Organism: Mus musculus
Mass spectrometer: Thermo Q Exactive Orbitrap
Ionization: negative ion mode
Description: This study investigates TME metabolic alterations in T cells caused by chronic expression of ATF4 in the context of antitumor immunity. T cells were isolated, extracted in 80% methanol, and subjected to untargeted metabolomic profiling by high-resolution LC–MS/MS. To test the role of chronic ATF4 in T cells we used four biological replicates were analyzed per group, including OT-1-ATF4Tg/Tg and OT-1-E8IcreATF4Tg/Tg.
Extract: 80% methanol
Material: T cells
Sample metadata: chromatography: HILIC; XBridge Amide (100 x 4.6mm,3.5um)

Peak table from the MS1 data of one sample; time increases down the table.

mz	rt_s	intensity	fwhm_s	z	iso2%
129.0193	536	3.6e5	20	-	-
159.0662	536	2.2e5	30	-	-
128.0401	536	1.4e5	51	-	-
269.0876	536	8.0e4	17	-	-
242.0516	536	5.5e4	17	-	-
152.0467	536	3.2e4	20	-	-
337.0541	538	6.5e4	14	-	-
131.0462	538	4.6e4	89	-	-
163.0149	538	3.4e4	24	-	-
228.1432	538	2.9e4	29	-	-
143.0348	539	2.0e5	35	-	-
205.0720	539	5.4e4	35	-	-
125.0438	539	3.3e4	24	-	-
144.0454	541	2.8e5	165	-	-
113.0244	541	2.1e5	25	-	-
116.0675	541	1.2e5	25	-	-
193.0716	541	6.0e4	99	-	-
173.1183	541	4.2e4	39	-	-
185.0567	541	3.6e4	82	-	-
101.0243	543	4.5e5	34	-	-
130.0823	543	4.2e5	49	-	-
130.2428	543	2.9e5	12	-	-
131.0842	543	1.8e5	219	-	-
89.0475	543	1.3e5	12	-	-
254.9675	543	7.3e4	42	-	-
156.9838	543	5.4e4	17	-	-
121.0250	543	3.8e4	15	-	-
168.0666	543	3.6e4	24	-	-
319.1301	543	3.3e4	25	-	-
157.1972	543	2.9e4	39	-	-
131.0312	543	2.8e4	25	-	-
195.0773	543	2.7e4	24	-	-
78.9861	543	2.6e4	37	-	-
130.0832	544	3.9e5	24	-	-
175.0248	544	3.9e5	10	-	-
89.0472	544	2.7e5	19	-	-
130.1265	544	1.6e5	12	-	-
184.0727	544	4.4e4	222	-	-
180.0779	544	3.9e4	146	-	-
158.9117	544	3.8e4	57	-	-
166.9961	544	3.4e4	12	-	-
129.7770	544	3.3e4	15	-	-
157.0141	544	3.2e4	10	-	-
112.0517	544	2.8e4	20	-	-
129.9329	546	1.8e5	10	-	-
89.0341	546	1.4e5	8	-	-
131.0927	546	1.1e5	99	-	-
89.0155	546	9.4e4	12	-	-
130.1041	546	7.8e4	42	-	-
204.0336	546	7.5e4	7	-	-
158.9950	546	7.3e4	52	-	-
127.8846	546	7.1e4	8	-	-
129.0508	546	6.5e4	51	-	-
115.9415	546	6.1e4	8	-	-
118.8997	546	3.7e4	12	-	-
128.0519	546	3.3e4	35	-	-
124.0507	546	3.1e4	42	-	-
89.0073	546	2.9e4	30	-	-
116.8874	546	2.5e4	8	-	-
164.0386	546	2.4e4	13	-	-
174.9923	546	2.3e4	15	-	-
128.0305	548	1.3e5	30	-	-
286.0600	548	6.0e4	5	-	-
131.0755	548	4.2e4	19	-	-
117.1522	548	4.2e4	12	-	-
182.0571	548	3.2e4	25	-	-
116.8858	548	2.7e4	12	-	-
99.0087	549	1.2e5	29	-	-
156.9976	549	8.2e4	34	-	-
94.9250	549	4.5e4	13	-	-
160.9114	549	3.5e4	86	-	-
117.0158	551	5.3e4	12	-	-
297.2434	551	4.0e4	57	-	-
283.2027	551	3.5e4	19	-	-
238.9937	553	1.2e5	54	-	-
89.0148	553	1.2e5	15	-	-
117.0236	553	5.5e4	13	-	-
89.0420	553	5.0e4	42	-	-
77.0398	553	4.5e4	91	-	-
166.0509	553	3.0e4	17	-	-
165.0785	553	2.9e4	17	-	-
295.1399	553	2.3e4	22	-	-
130.0473	555	1.7e5	37	-	-
130.0708	555	7.9e4	25	-	-
198.1498	555	3.4e4	13	-	-
175.0724	555	2.9e4	24	-	-
218.0668	556	1.6e5	17	-	-
116.0676	556	1.2e5	40	-	-
90.0307	556	4.4e4	20	-	-
231.1348	556	3.3e4	17	-	-
187.0513	556	2.7e4	17	-	-
212.9804	558	5.5e4	14	-	-
231.0142	558	5.4e4	10	-	-
167.0469	558	3.9e4	24	-	-
128.0437	558	3.6e4	13	-	-
121.0250	558	3.5e4	25	-	-
119.0407	558	2.8e4	24	-	-
140.9720	558	2.8e4	57	-	-
71.0139	560	4.7e5	17	-	-
130.1279	560	1.6e5	19	-	-
222.1346	560	9.6e4	25	-	-
116.0771	560	8.3e4	22	-	-
150.9804	560	7.7e4	7	-	-
197.0068	560	5.5e4	12	-	-
141.0226	560	5.5e4	39	-	-
116.1060	560	5.4e4	39	-	-
128.0747	560	5.1e4	128	-	-
205.0353	560	5.0e4	14	-	-
137.9963	560	3.7e4	44	-	-
215.1035	560	3.5e4	59	-	-
141.0618	560	2.7e4	44	-	-
117.0557	561	3.2e5	25	-	-
89.0474	561	2.4e5	19	-	-
89.0014	561	2.0e5	10	-	-
223.0198	561	1.2e5	61	-	-
142.0872	561	5.5e4	225	-	-
196.0545	561	5.0e4	17	-	-
113.0608	561	3.1e4	42	-	-
193.0356	561	2.8e4	15	-	-
176.0465	561	2.5e4	8	-	-
89.0341	563	1.6e5	19	-	-
141.0111	563	6.3e4	46	-	-
308.0986	563	3.3e4	17	-	-
116.2025	565	9.2e4	12	-	-
129.2096	565	4.8e4	52	-	-
128.9013	565	4.2e4	46	-	-
141.1925	565	4.2e4	44	-	-
91.0555	565	3.6e4	49	-	-
156.7836	565	3.2e4	12	-	-
189.0880	565	3.1e4	34	-	-
89.2013	565	3.0e4	19	-	-
130.0511	566	4.7e5	7	-	-
89.1125	566	4.6e5	12	-	-
88.9360	566	4.1e5	12	-	-
130.2425	566	2.8e5	10	-	-
129.9310	566	2.5e5	15	-	-
115.9398	566	8.2e4	24	-	-
156.9842	566	5.3e4	29	-	-
118.8982	566	4.5e4	19	-	-
69.0094	566	3.6e4	128	-	-
140.8407	566	3.5e4	19	-	-
229.0483	566	3.2e4	14	-	-
157.0699	568	4.2e4	86	-	-
86.0251	568	3.3e4	22	-	-
116.0857	568	3.1e4	50	-	-
233.1546	568	2.7e4	10	-	-
65.0144	570	4.0e5	275	-	-
72.0092	570	7.1e4	59	-	-
224.1040	570	4.5e4	137	-	-
120.0124	570	3.8e4	37	-	-
89.1134	571	1.6e5	12	-	-
116.0675	571	1.2e5	24	-	-
85.0299	571	9.9e4	19	-	-
207.0509	571	4.1e4	111	-	-
60.0197	571	3.2e4	56	-	-
138.0562	571	2.9e4	19	-	-
119.0306	573	7.5e4	76	-	-
77.0156	573	5.4e4	160	-	-
172.9579	573	4.0e4	40	-	-
136.0074	573	3.8e4	46	-	-
128.0269	573	2.7e4	20	-	-
169.9917	573	2.6e4	91	-	-
61.0202	573	2.5e4	10	-	-
89.0434	575	5.5e4	10	-	-
181.9450	575	4.5e4	17	-	-
132.0666	575	3.2e4	61	-	-
205.9893	576	8.2e4	22	-	-
165.9711	576	5.8e4	24	-	-
131.0763	576	5.2e4	10	-	-
265.0749	576	2.5e4	22	-	-
89.0344	578	1.4e5	10	-	-
188.0563	578	1.1e5	19	-	-
147.0359	578	5.8e4	15	-	-
348.0872	578	4.7e4	17	-	-
267.0718	578	3.2e4	7	-	-
378.1342	578	2.7e4	14	-	-
89.0022	580	2.7e5	24	-	-
130.1042	580	9.1e4	30	-	-
187.0420	580	4.6e4	40	-	-
228.1432	580	2.8e4	54	-	-
190.0154	582	1.1e5	22	-	-
231.0620	582	9.8e4	7	-	-
101.0355	582	9.7e4	237	-	-
174.0408	582	8.8e4	20	-	-
129.0507	582	6.4e4	29	-	-
63.9623	582	6.3e4	22	-	-
64.9702	582	5.0e4	15	-	-
141.0669	582	3.9e4	131	-	-
233.1544	582	3.5e4	15	-	-
152.0464	582	3.4e4	24	-	-
126.0391	582	3.0e4	20	-	-
182.0571	582	2.8e4	24	-	-
128.9012	582	2.4e4	17	-	-
130.0825	583	3.8e5	39	-	-
89.1127	583	3.8e5	8	-	-
132.0915	583	2.4e5	225	-	-
190.0545	583	3.5e4	47	-	-
214.1447	583	3.4e4	39	-	-
347.1033	583	3.2e4	20	-	-
260.1613	583	3.2e4	42	-	-
